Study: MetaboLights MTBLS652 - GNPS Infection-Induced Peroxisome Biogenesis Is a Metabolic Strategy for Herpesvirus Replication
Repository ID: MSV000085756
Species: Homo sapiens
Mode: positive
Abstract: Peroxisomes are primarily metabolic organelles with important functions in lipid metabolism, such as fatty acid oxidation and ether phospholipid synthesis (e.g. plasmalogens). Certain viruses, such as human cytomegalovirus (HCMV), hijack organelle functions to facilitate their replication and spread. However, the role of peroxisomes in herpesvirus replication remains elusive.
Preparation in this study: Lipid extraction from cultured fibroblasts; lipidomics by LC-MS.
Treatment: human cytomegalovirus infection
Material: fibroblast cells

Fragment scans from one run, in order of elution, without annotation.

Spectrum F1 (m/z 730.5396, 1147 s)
{450.077, 0.060}
{468.106, 0.146}
{474.277, 0.054}
{476.147, 1.000}
{478.277, 0.054}
{494.096, 0.853}
{495.990, 0.149}
{502.123, 0.125}
{520.286, 0.174}
{547.243, 0.135}

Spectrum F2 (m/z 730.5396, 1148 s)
{450.284, 0.148}
{468.119, 0.045}
{474.221, 0.087}
{476.174, 1.000}
{494.079, 0.490}
{502.286, 0.075}
{520.170, 0.058}
{522.046, 0.059}
{547.256, 0.050}
{547.777, 0.067}

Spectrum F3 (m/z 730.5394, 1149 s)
{447.847, 0.061}
{450.062, 0.101}
{468.153, 0.096}
{474.230, 0.181}
{476.131, 1.000}
{478.304, 0.095}
{494.026, 0.698}
{502.213, 0.231}
{521.850, 0.062}
{547.098, 0.272}

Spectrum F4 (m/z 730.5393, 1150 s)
{448.317, 0.083}
{450.118, 0.112}
{474.132, 0.193}
{476.072, 1.000}
{478.220, 0.140}
{494.028, 0.654}
{495.973, 0.184}
{504.067, 0.106}
{547.204, 0.094}
{680.387, 0.077}

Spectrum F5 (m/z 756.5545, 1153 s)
{445.800, 0.108}
{473.808, 0.240}
{476.155, 0.882}
{492.075, 0.178}
{494.144, 0.828}
{502.150, 1.000}
{519.693, 0.320}
{520.295, 0.716}
{522.057, 0.209}
{573.359, 0.212}

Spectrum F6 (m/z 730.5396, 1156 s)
{450.192, 0.084}
{468.266, 0.076}
{474.213, 0.247}
{476.118, 1.000}
{478.450, 0.162}
{492.095, 0.100}
{494.245, 0.542}
{496.003, 0.140}
{502.133, 0.078}
{680.728, 0.183}

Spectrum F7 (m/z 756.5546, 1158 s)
{474.068, 0.125}
{475.515, 0.116}
{476.091, 0.687}
{493.977, 0.206}
{494.492, 0.263}
{502.160, 1.000}
{520.160, 0.866}
{522.122, 0.184}
{527.890, 0.098}
{573.327, 0.138}

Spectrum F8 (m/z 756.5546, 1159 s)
{450.245, 0.076}
{474.197, 0.313}
{476.095, 1.000}
{492.318, 0.105}
{494.140, 0.656}
{502.180, 0.691}
{504.284, 0.102}
{520.130, 0.445}
{616.136, 0.074}
{720.383, 0.093}

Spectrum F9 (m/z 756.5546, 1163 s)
{474.061, 0.274}
{476.152, 1.000}
{492.358, 0.157}
{494.160, 0.961}
{502.150, 0.912}
{504.201, 0.142}
{520.108, 0.959}
{522.154, 0.156}
{528.279, 0.095}
{573.246, 0.278}

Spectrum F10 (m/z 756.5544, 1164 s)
{468.350, 0.075}
{476.093, 1.000}
{492.136, 0.174}
{494.086, 0.887}
{502.112, 0.937}
{504.353, 0.496}
{520.125, 0.792}
{522.122, 0.071}
{573.285, 0.480}
{615.370, 0.071}

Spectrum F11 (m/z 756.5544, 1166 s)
{474.077, 0.253}
{476.236, 1.000}
{492.001, 0.177}
{494.145, 0.475}
{502.143, 0.775}
{504.203, 0.202}
{520.107, 0.713}
{522.134, 0.318}
{528.299, 0.082}
{573.329, 0.093}

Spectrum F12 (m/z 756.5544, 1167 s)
{468.036, 0.137}
{474.284, 0.219}
{476.142, 1.000}
{494.072, 0.265}
{502.118, 0.896}
{503.975, 0.230}
{520.102, 0.677}
{528.297, 0.145}
{573.242, 0.342}
{642.713, 0.145}

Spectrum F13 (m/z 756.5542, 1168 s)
{285.272, 0.086}
{474.394, 0.176}
{476.092, 0.905}
{492.176, 0.287}
{494.189, 0.953}
{502.101, 1.000}
{504.173, 0.556}
{520.028, 0.561}
{522.071, 0.233}
{573.402, 0.414}

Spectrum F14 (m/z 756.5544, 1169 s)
{474.126, 0.253}
{476.231, 1.000}
{478.174, 0.156}
{494.158, 0.725}
{502.219, 0.998}
{504.153, 0.246}
{520.059, 0.734}
{522.196, 0.357}
{528.127, 0.172}
{573.583, 0.104}

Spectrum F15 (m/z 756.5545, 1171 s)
{474.302, 0.148}
{476.204, 0.699}
{491.868, 0.157}
{492.594, 0.147}
{494.126, 0.435}
{502.153, 1.000}
{504.061, 0.297}
{520.126, 0.454}
{522.420, 0.134}
{573.390, 0.140}

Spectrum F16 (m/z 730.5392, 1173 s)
{450.265, 0.180}
{474.052, 0.581}
{476.172, 1.000}
{478.239, 0.252}
{492.159, 0.219}
{494.059, 0.915}
{496.131, 0.502}
{502.005, 0.221}
{520.098, 0.172}
{547.209, 0.208}

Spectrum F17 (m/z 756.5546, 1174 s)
{474.037, 0.266}
{476.229, 0.991}
{478.208, 0.180}
{494.057, 0.800}
{502.093, 1.000}
{504.028, 0.401}
{520.140, 0.701}
{522.193, 0.216}
{528.217, 0.141}
{573.203, 0.241}

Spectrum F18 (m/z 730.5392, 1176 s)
{450.274, 0.124}
{468.137, 0.100}
{474.281, 0.513}
{476.179, 1.000}
{478.127, 0.692}
{491.961, 0.230}
{494.137, 0.848}
{496.020, 0.479}
{502.249, 0.127}
{547.280, 0.285}

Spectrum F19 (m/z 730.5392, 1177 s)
{447.849, 0.108}
{468.268, 0.206}
{474.093, 1.000}
{476.211, 0.832}
{478.150, 0.534}
{492.227, 0.301}
{494.096, 0.726}
{496.113, 0.594}
{502.067, 0.242}
{547.139, 0.506}

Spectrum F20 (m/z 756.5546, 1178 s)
{473.963, 0.131}
{476.123, 0.623}
{492.021, 0.127}
{494.127, 0.390}
{502.154, 1.000}
{504.233, 0.180}
{520.063, 0.332}
{522.041, 0.221}
{528.166, 0.158}
{573.340, 0.137}

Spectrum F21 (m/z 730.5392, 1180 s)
{474.273, 1.000}
{476.126, 0.633}
{478.196, 0.603}
{492.064, 0.381}
{494.137, 0.576}
{496.111, 0.838}
{502.166, 0.247}
{520.067, 0.105}
{547.102, 0.295}
{680.786, 0.120}

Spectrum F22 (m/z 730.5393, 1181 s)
{474.177, 0.859}
{476.102, 1.000}
{478.227, 0.570}
{491.995, 0.452}
{494.136, 0.651}
{496.119, 0.636}
{502.128, 0.138}
{522.288, 0.136}
{589.287, 0.164}
{680.498, 0.185}

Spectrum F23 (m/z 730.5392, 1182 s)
{450.184, 0.310}
{468.013, 0.386}
{474.158, 0.891}
{476.187, 0.608}
{478.101, 1.000}
{492.119, 0.555}
{494.210, 0.421}
{496.162, 0.680}
{547.186, 0.244}
{574.418, 0.156}

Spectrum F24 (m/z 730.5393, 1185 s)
{450.267, 0.306}
{474.140, 0.570}
{476.112, 1.000}
{478.158, 0.933}
{491.973, 0.500}
{494.051, 0.587}
{495.996, 0.853}
{520.445, 0.191}
{547.052, 0.324}
{680.986, 0.307}

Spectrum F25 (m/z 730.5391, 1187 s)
{468.066, 0.232}
{474.170, 1.000}
{476.153, 0.542}
{478.092, 0.518}
{492.110, 0.512}
{494.189, 0.387}
{496.209, 0.485}
{502.106, 0.250}
{520.487, 0.131}
{547.182, 0.264}

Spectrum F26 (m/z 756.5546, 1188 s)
{450.224, 0.254}
{474.090, 0.591}
{476.238, 0.856}
{494.184, 0.363}
{502.205, 1.000}
{504.209, 0.297}
{518.061, 0.189}
{520.091, 0.535}
{522.049, 0.302}
{528.017, 0.261}

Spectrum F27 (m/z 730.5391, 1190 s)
{450.066, 0.202}
{474.216, 1.000}
{476.254, 0.616}
{478.102, 0.986}
{492.000, 0.568}
{494.045, 0.394}
{496.198, 0.351}
{520.086, 0.134}
{547.115, 0.348}
{687.174, 0.103}

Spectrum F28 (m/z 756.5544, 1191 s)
{474.123, 0.341}
{476.146, 0.543}
{494.151, 0.462}
{500.010, 0.235}
{502.021, 1.000}
{504.013, 0.208}
{520.279, 0.359}
{521.948, 0.197}
{573.436, 0.225}
{615.044, 0.134}

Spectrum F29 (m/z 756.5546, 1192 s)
{474.276, 1.000}
{476.160, 0.940}
{478.186, 0.302}
{492.106, 0.375}
{494.227, 0.720}
{502.150, 0.572}
{504.237, 0.394}
{520.167, 0.917}
{522.169, 0.336}
{573.242, 0.468}

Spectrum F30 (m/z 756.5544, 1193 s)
{474.194, 0.333}
{476.215, 0.667}
{491.920, 0.292}
{494.315, 0.328}
{496.152, 0.276}
{500.198, 0.218}
{502.164, 1.000}
{504.282, 0.330}
{520.155, 0.721}
{522.078, 0.568}

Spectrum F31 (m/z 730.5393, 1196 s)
{468.287, 0.143}
{474.088, 1.000}
{476.212, 0.534}
{478.208, 0.838}
{492.030, 0.281}
{493.881, 0.115}
{496.079, 0.987}
{547.157, 0.297}
{589.190, 0.281}
{680.587, 0.203}

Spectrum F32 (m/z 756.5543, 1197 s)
{474.144, 0.724}
{476.165, 1.000}
{478.270, 0.427}
{494.010, 0.333}
{502.144, 0.817}
{504.076, 0.374}
{519.996, 0.376}
{521.885, 0.386}
{528.289, 0.542}
{572.837, 0.308}

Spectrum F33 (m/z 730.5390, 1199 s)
{450.255, 0.105}
{474.107, 1.000}
{476.217, 0.268}
{478.128, 0.488}
{491.989, 0.161}
{493.827, 0.134}
{496.113, 0.964}
{547.139, 0.124}
{589.328, 0.123}
{680.375, 0.389}

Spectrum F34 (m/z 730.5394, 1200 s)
{474.200, 1.000}
{476.187, 0.350}
{478.230, 0.480}
{491.986, 0.374}
{493.989, 0.343}
{496.070, 0.617}
{547.353, 0.118}
{560.943, 0.101}
{589.112, 0.100}
{680.815, 0.278}

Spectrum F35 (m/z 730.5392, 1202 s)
{450.174, 0.163}
{474.047, 1.000}
{476.065, 0.315}
{478.121, 0.767}
{491.965, 0.217}
{494.134, 0.187}
{496.107, 0.660}
{520.160, 0.149}
{547.332, 0.160}
{680.632, 0.734}

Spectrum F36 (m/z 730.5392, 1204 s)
{237.010, 0.145}
{474.079, 0.777}
{476.156, 0.649}
{478.283, 0.792}
{491.942, 0.237}
{494.077, 0.346}
{496.117, 0.635}
{546.978, 0.151}
{669.954, 0.172}
{680.581, 1.000}

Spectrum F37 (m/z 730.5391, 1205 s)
{237.049, 0.233}
{474.180, 0.806}
{476.172, 0.364}
{478.324, 0.353}
{492.190, 0.518}
{494.219, 0.403}
{496.300, 0.602}
{547.336, 0.217}
{589.246, 0.202}
{680.541, 1.000}

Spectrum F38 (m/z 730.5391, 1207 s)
{237.011, 0.240}
{474.106, 0.971}
{476.324, 0.177}
{478.162, 0.593}
{491.788, 0.111}
{492.361, 0.186}
{494.187, 0.341}
{496.113, 0.428}
{546.979, 0.161}
{680.662, 1.000}

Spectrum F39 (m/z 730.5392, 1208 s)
{474.108, 0.958}
{476.193, 0.360}
{477.821, 0.249}
{478.373, 0.362}
{492.130, 0.408}
{494.174, 0.413}
{496.348, 0.574}
{547.335, 0.170}
{680.587, 1.000}
{711.942, 0.244}

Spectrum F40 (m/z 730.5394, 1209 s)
{236.944, 0.381}
{474.193, 0.443}
{476.307, 0.166}
{478.276, 0.462}
{491.858, 0.121}
{494.132, 0.155}
{496.289, 0.259}
{547.349, 0.236}
{589.218, 0.198}
{680.599, 1.000}

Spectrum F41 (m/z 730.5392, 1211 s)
{236.935, 0.340}
{474.125, 1.000}
{476.125, 0.342}
{478.274, 0.924}
{492.093, 0.562}
{494.135, 0.183}
{496.025, 0.575}
{589.123, 0.167}
{680.296, 0.579}
{680.809, 0.901}

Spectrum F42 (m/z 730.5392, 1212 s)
{237.011, 0.223}
{474.117, 0.651}
{476.331, 0.144}
{478.223, 0.340}
{492.055, 0.266}
{494.122, 0.208}
{495.894, 0.271}
{547.279, 0.136}
{589.222, 0.121}
{680.700, 1.000}

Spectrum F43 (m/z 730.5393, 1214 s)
{236.958, 0.417}
{474.116, 0.814}
{476.278, 0.168}
{478.189, 0.667}
{491.926, 0.452}
{496.200, 0.328}
{547.318, 0.119}
{589.391, 0.113}
{680.361, 1.000}
{680.885, 0.676}

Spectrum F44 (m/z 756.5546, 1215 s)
{473.944, 0.295}
{476.150, 0.366}
{478.177, 0.391}
{496.066, 0.780}
{500.160, 1.000}
{502.086, 0.397}
{504.312, 0.397}
{518.031, 0.288}
{614.477, 0.224}
{615.184, 0.307}

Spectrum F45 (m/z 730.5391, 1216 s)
{237.039, 0.190}
{473.685, 0.130}
{474.240, 0.507}
{476.152, 0.096}
{478.213, 0.594}
{492.028, 0.344}
{496.185, 0.419}
{547.084, 0.123}
{588.421, 0.108}
{680.580, 1.000}

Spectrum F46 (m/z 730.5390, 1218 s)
{237.011, 0.127}
{310.932, 0.100}
{474.124, 1.000}
{476.157, 0.228}
{478.090, 0.773}
{492.103, 0.144}
{496.166, 0.415}
{547.286, 0.312}
{602.405, 0.231}
{680.753, 0.349}

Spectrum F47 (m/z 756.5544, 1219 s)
{474.126, 0.491}
{476.197, 0.457}
{478.188, 0.557}
{494.153, 0.396}
{496.124, 0.533}
{500.129, 1.000}
{504.158, 0.413}
{518.324, 0.342}
{522.092, 0.527}
{615.214, 0.393}

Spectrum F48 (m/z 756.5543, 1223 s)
{474.191, 0.281}
{476.039, 0.244}
{478.180, 0.368}
{496.293, 0.477}
{500.245, 1.000}
{502.155, 0.272}
{504.129, 0.398}
{517.987, 0.235}
{522.167, 0.250}
{615.240, 0.316}

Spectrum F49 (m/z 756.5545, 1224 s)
{474.095, 0.251}
{476.284, 0.301}
{478.154, 0.385}
{492.125, 0.234}
{496.034, 0.585}
{500.207, 1.000}
{504.264, 0.213}
{573.263, 0.236}
{615.267, 0.277}
{697.044, 0.153}

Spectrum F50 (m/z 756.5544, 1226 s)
{474.325, 0.421}
{478.186, 0.407}
{496.130, 0.656}
{500.098, 1.000}
{502.112, 0.347}
{504.354, 0.359}
{518.081, 0.246}
{528.279, 0.470}
{573.175, 0.419}
{615.110, 0.356}

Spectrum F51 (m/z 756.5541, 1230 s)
{474.126, 0.425}
{478.131, 0.505}
{494.221, 0.262}
{496.074, 0.793}
{500.290, 1.000}
{504.112, 0.583}
{518.215, 0.434}
{522.126, 0.412}
{546.242, 0.233}
{696.124, 0.477}

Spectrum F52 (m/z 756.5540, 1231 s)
{450.199, 0.443}
{474.036, 0.661}
{478.078, 0.651}
{496.182, 0.705}
{500.175, 1.000}
{504.291, 0.513}
{522.123, 0.551}
{528.177, 0.522}
{615.129, 0.417}
{696.171, 0.854}

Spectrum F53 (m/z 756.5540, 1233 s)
{478.384, 0.280}
{496.231, 0.310}
{500.265, 0.594}
{504.118, 0.488}
{518.193, 0.370}
{522.091, 0.453}
{528.337, 0.314}
{573.140, 0.856}
{696.152, 1.000}
{697.075, 0.747}

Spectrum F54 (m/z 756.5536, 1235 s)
{474.301, 0.672}
{478.142, 1.000}
{496.276, 0.802}
{500.222, 0.449}
{504.372, 0.734}
{518.136, 0.477}
{573.170, 0.523}
{696.144, 0.687}
{696.745, 0.539}
{697.442, 0.409}

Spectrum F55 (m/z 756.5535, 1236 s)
{450.312, 0.340}
{468.019, 0.362}
{474.232, 0.529}
{478.048, 0.562}
{495.947, 0.333}
{500.262, 0.392}
{504.108, 0.488}
{518.136, 0.261}
{696.522, 0.398}
{697.150, 1.000}

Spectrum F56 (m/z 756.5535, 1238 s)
{478.320, 0.473}
{496.322, 0.247}
{500.327, 1.000}
{504.151, 0.675}
{518.058, 0.402}
{522.417, 0.190}
{546.053, 0.599}
{573.074, 0.994}
{695.966, 0.497}
{697.215, 0.937}

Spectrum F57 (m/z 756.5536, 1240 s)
{450.395, 0.421}
{468.211, 0.453}
{478.032, 0.300}
{496.085, 0.676}
{500.234, 0.711}
{518.183, 0.465}
{528.315, 0.346}
{592.218, 0.311}
{696.505, 0.775}
{697.100, 1.000}

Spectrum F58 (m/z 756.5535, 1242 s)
{468.228, 0.138}
{475.803, 0.086}
{478.095, 0.167}
{495.596, 0.245}
{496.244, 0.085}
{504.574, 0.125}
{517.757, 0.222}
{522.360, 0.107}
{573.502, 0.304}
{697.250, 1.000}

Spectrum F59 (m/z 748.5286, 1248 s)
{292.088, 0.042}
{359.189, 0.129}
{361.267, 0.055}
{362.206, 0.117}
{388.142, 0.354}
{390.074, 1.000}
{563.395, 0.137}
{607.318, 0.044}
{730.027, 0.068}
{730.561, 0.081}

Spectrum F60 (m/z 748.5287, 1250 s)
{292.246, 0.073}
{359.126, 0.158}
{360.975, 0.061}
{362.174, 0.075}
{387.145, 0.044}
{388.146, 0.225}
{390.194, 1.000}
{563.207, 0.099}
{730.479, 0.119}

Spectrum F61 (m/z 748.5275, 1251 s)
{292.164, 0.051}
{358.733, 0.032}
{359.245, 0.058}
{361.230, 0.050}
{362.042, 0.087}
{388.202, 0.244}
{390.124, 1.000}
{563.139, 0.078}
{607.140, 0.041}
{730.171, 0.153}

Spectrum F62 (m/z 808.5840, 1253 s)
{478.144, 0.294}
{494.443, 0.185}
{502.330, 0.499}
{522.125, 0.600}
{525.990, 0.390}
{528.282, 1.000}
{546.414, 0.223}
{554.156, 0.245}
{667.343, 0.196}
{774.215, 0.195}

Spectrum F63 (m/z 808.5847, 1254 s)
{476.061, 0.355}
{494.126, 0.463}
{503.992, 0.684}
{520.303, 0.262}
{522.124, 1.000}
{525.979, 0.849}
{526.494, 0.686}
{544.140, 0.674}
{554.330, 0.346}
{569.940, 0.320}

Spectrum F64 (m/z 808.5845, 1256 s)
{313.003, 0.176}
{450.391, 0.259}
{504.320, 0.355}
{520.320, 0.132}
{522.392, 0.980}
{526.092, 1.000}
{528.235, 0.263}
{544.093, 0.375}
{667.482, 0.146}
{790.408, 0.229}

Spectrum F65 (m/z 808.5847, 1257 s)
{470.957, 0.092}
{504.126, 0.415}
{520.287, 0.123}
{522.177, 0.518}
{526.175, 1.000}
{544.266, 0.290}
{551.982, 0.075}
{570.234, 0.133}
{624.731, 0.093}
{625.430, 0.099}

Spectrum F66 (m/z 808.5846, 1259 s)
{494.287, 0.198}
{502.265, 0.257}
{503.965, 0.584}
{504.479, 0.250}
{520.239, 0.182}
{522.151, 1.000}
{526.286, 0.777}
{528.305, 0.194}
{554.120, 0.224}
{570.342, 0.405}

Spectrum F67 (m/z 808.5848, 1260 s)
{504.164, 1.000}
{521.668, 0.188}
{522.212, 0.965}
{525.900, 0.261}
{526.401, 0.546}
{528.306, 0.203}
{543.519, 0.126}
{544.178, 0.364}
{554.337, 0.177}
{569.044, 0.123}

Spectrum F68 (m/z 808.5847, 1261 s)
{478.160, 0.101}
{504.032, 0.354}
{522.153, 1.000}
{526.208, 0.638}
{528.188, 0.200}
{544.100, 0.311}
{570.255, 0.100}
{625.188, 0.130}
{667.418, 0.150}
{748.161, 0.112}

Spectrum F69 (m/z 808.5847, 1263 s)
{339.105, 0.077}
{478.238, 0.135}
{504.233, 0.645}
{522.139, 1.000}
{526.214, 0.906}
{544.146, 0.273}
{552.162, 0.104}
{554.314, 0.062}
{625.206, 0.072}
{778.327, 0.061}

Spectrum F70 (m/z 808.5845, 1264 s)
{504.187, 0.691}
{521.721, 0.112}
{522.274, 0.548}
{525.806, 0.173}
{526.311, 1.000}
{543.938, 0.165}
{552.506, 0.093}
{570.193, 0.141}
{625.328, 0.247}
{666.974, 0.125}

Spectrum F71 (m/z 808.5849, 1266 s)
{496.099, 0.199}
{504.112, 0.741}
{522.208, 0.750}
{526.093, 1.000}
{528.424, 0.146}
{544.243, 0.220}
{552.198, 0.108}
{579.894, 0.111}
{624.843, 0.126}
{625.445, 0.117}

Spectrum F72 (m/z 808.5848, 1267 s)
{339.233, 0.082}
{478.151, 0.172}
{496.117, 0.101}
{504.127, 0.511}
{522.049, 0.764}
{526.184, 1.000}
{544.310, 0.106}
{552.190, 0.132}
{570.153, 0.101}
{667.309, 0.213}

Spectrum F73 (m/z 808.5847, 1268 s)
{478.442, 0.199}
{504.154, 0.400}
{520.231, 0.102}
{522.114, 0.759}
{526.122, 1.000}
{528.184, 0.247}
{544.182, 0.139}
{552.300, 0.138}
{624.995, 0.128}
{667.285, 0.111}

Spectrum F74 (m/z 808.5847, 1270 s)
{476.284, 0.083}
{478.143, 0.275}
{496.227, 0.078}
{504.309, 0.500}
{522.175, 1.000}
{526.132, 0.806}
{528.193, 0.110}
{544.037, 0.075}
{552.217, 0.340}
{625.366, 0.173}

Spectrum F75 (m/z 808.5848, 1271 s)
{496.238, 0.243}
{504.244, 0.625}
{522.094, 1.000}
{526.210, 0.801}
{544.153, 0.201}
{551.846, 0.490}
{552.523, 0.164}
{570.016, 0.199}
{625.098, 0.292}
{667.311, 0.194}

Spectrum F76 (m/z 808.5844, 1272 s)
{478.249, 0.270}
{496.049, 0.372}
{504.228, 0.817}
{519.937, 0.192}
{522.143, 0.932}
{526.149, 1.000}
{543.917, 0.147}
{551.774, 0.145}
{552.313, 0.417}
{790.270, 0.244}

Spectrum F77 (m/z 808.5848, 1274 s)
{478.225, 0.289}
{494.458, 0.087}
{496.020, 0.231}
{504.188, 0.713}
{522.082, 0.684}
{526.173, 1.000}
{544.191, 0.191}
{552.308, 0.450}
{554.011, 0.111}
{667.134, 0.261}

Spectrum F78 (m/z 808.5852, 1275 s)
{478.048, 0.312}
{495.994, 0.440}
{504.181, 0.837}
{522.190, 0.885}
{526.180, 1.000}
{543.795, 0.094}
{552.145, 0.368}
{570.168, 0.093}
{624.988, 0.212}
{667.140, 0.096}

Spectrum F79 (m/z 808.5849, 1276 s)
{478.253, 0.297}
{496.062, 0.202}
{502.355, 0.089}
{504.168, 0.664}
{504.738, 0.082}
{522.107, 1.000}
{526.089, 0.695}
{528.423, 0.224}
{544.139, 0.298}
{552.203, 0.672}

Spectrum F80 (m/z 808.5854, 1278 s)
{478.283, 0.301}
{496.091, 0.673}
{504.188, 0.624}
{519.981, 0.203}
{522.184, 1.000}
{526.207, 0.946}
{544.016, 0.260}
{552.309, 0.655}
{625.255, 0.368}
{689.906, 0.401}

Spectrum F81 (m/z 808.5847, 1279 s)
{478.183, 0.307}
{496.190, 0.290}
{502.138, 0.280}
{504.081, 0.432}
{522.122, 0.868}
{526.162, 1.000}
{528.169, 0.218}
{552.238, 0.583}
{624.947, 0.141}
{625.533, 0.138}

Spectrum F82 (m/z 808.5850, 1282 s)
{478.374, 0.257}
{496.097, 0.288}
{504.181, 0.630}
{522.346, 0.704}
{526.181, 1.000}
{528.091, 0.167}
{544.265, 0.210}
{552.158, 0.362}
{569.749, 0.140}
{625.227, 0.196}

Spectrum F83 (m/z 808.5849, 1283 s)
{413.255, 0.063}
{478.288, 0.171}
{496.208, 0.333}
{504.278, 0.574}
{520.150, 0.223}
{522.188, 1.000}
{526.200, 0.782}
{552.136, 0.345}
{569.933, 0.136}
{625.163, 0.106}

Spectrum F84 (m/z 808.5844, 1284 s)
{478.335, 0.289}
{496.075, 0.609}
{504.142, 0.510}
{522.161, 0.941}
{526.254, 1.000}
{528.168, 0.079}
{544.180, 0.145}
{552.258, 0.636}
{625.146, 0.263}
{667.217, 0.083}

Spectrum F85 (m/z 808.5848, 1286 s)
{478.054, 0.239}
{496.182, 0.554}
{504.283, 0.617}
{520.427, 0.115}
{522.204, 1.000}
{526.247, 0.615}
{543.932, 0.171}
{551.985, 0.337}
{552.547, 0.321}
{625.237, 0.166}

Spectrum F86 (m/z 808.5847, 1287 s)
{478.277, 0.074}
{496.148, 0.238}
{504.169, 0.299}
{520.001, 0.070}
{522.187, 0.372}
{526.218, 1.000}
{544.005, 0.148}
{552.112, 0.421}
{625.540, 0.087}
{748.424, 0.086}

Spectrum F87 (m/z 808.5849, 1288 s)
{478.254, 0.210}
{504.137, 0.884}
{522.281, 0.885}
{526.171, 1.000}
{543.831, 0.254}
{552.321, 0.591}
{570.700, 0.137}
{625.395, 0.234}
{667.521, 0.176}
{689.964, 0.137}

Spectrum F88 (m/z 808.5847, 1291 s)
{478.281, 0.189}
{496.323, 0.568}
{504.283, 0.735}
{521.665, 0.174}
{522.316, 0.998}
{526.212, 1.000}
{544.073, 0.172}
{552.095, 0.568}
{570.288, 0.182}
{625.122, 0.244}

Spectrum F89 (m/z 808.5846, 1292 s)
{478.112, 0.084}
{496.010, 0.092}
{504.289, 0.506}
{520.204, 0.125}
{522.127, 1.000}
{526.169, 0.948}
{528.123, 0.099}
{552.020, 0.103}
{570.181, 0.159}
{625.390, 0.143}

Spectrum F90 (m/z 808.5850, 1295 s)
{478.286, 0.132}
{496.273, 0.135}
{504.210, 0.569}
{520.115, 0.096}
{522.068, 0.606}
{526.149, 1.000}
{552.203, 0.250}
{569.870, 0.089}
{625.201, 0.237}
{748.979, 0.089}

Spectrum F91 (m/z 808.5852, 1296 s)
{339.363, 0.081}
{477.989, 0.082}
{496.077, 0.360}
{504.225, 0.557}
{522.217, 0.717}
{526.153, 1.000}
{544.238, 0.315}
{551.902, 0.169}
{552.482, 0.177}
{748.235, 0.116}

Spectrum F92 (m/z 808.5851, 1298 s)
{478.230, 0.086}
{496.173, 0.123}
{504.139, 0.413}
{504.761, 0.067}
{522.168, 0.476}
{526.159, 1.000}
{544.149, 0.120}
{552.167, 0.155}
{625.497, 0.109}
{749.290, 0.069}

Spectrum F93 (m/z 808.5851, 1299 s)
{496.107, 0.162}
{504.140, 0.342}
{522.210, 0.881}
{526.171, 1.000}
{544.176, 0.179}
{552.137, 0.300}
{570.308, 0.109}
{625.320, 0.246}
{747.923, 0.116}
{790.622, 0.100}

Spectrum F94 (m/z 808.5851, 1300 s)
{478.183, 0.148}
{496.134, 0.284}
{502.422, 0.166}
{504.224, 0.615}
{521.678, 0.138}
{522.234, 1.000}
{526.189, 0.989}
{552.085, 0.185}
{625.126, 0.260}
{748.256, 0.312}

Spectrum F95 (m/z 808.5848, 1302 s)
{478.067, 0.156}
{496.277, 0.164}
{504.250, 0.341}
{522.037, 0.944}
{526.159, 1.000}
{543.993, 0.266}
{552.176, 0.305}
{570.082, 0.142}
{625.313, 0.212}
{748.010, 0.155}

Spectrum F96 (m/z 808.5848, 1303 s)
{339.313, 0.088}
{478.239, 0.217}
{496.270, 0.275}
{503.879, 0.174}
{504.388, 0.805}
{522.119, 1.000}
{526.086, 0.887}
{552.324, 0.195}
{625.388, 0.185}
{748.243, 0.169}

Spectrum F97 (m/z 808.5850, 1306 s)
{478.356, 0.343}
{496.224, 0.122}
{504.186, 1.000}
{522.163, 0.918}
{526.108, 0.875}
{544.268, 0.100}
{552.100, 0.895}
{625.331, 0.221}
{748.391, 0.187}
{749.231, 0.153}

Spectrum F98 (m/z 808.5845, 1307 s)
{478.367, 0.190}
{496.226, 0.179}
{504.039, 0.402}
{522.195, 0.631}
{526.150, 1.000}
{544.305, 0.115}
{552.141, 0.341}
{570.196, 0.109}
{748.151, 0.242}
{748.959, 0.106}

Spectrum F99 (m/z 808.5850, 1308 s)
{478.174, 0.335}
{496.140, 0.336}
{503.826, 0.135}
{504.345, 0.471}
{521.636, 0.191}
{522.228, 0.432}
{526.230, 1.000}
{544.055, 0.289}
{552.156, 0.471}
{749.590, 0.140}

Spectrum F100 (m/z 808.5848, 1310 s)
{478.249, 0.346}
{496.276, 0.361}
{504.287, 0.741}
{521.988, 0.680}
{522.522, 0.417}
{526.129, 1.000}
{552.222, 0.709}
{625.292, 0.162}
{748.278, 0.236}
{749.168, 0.185}
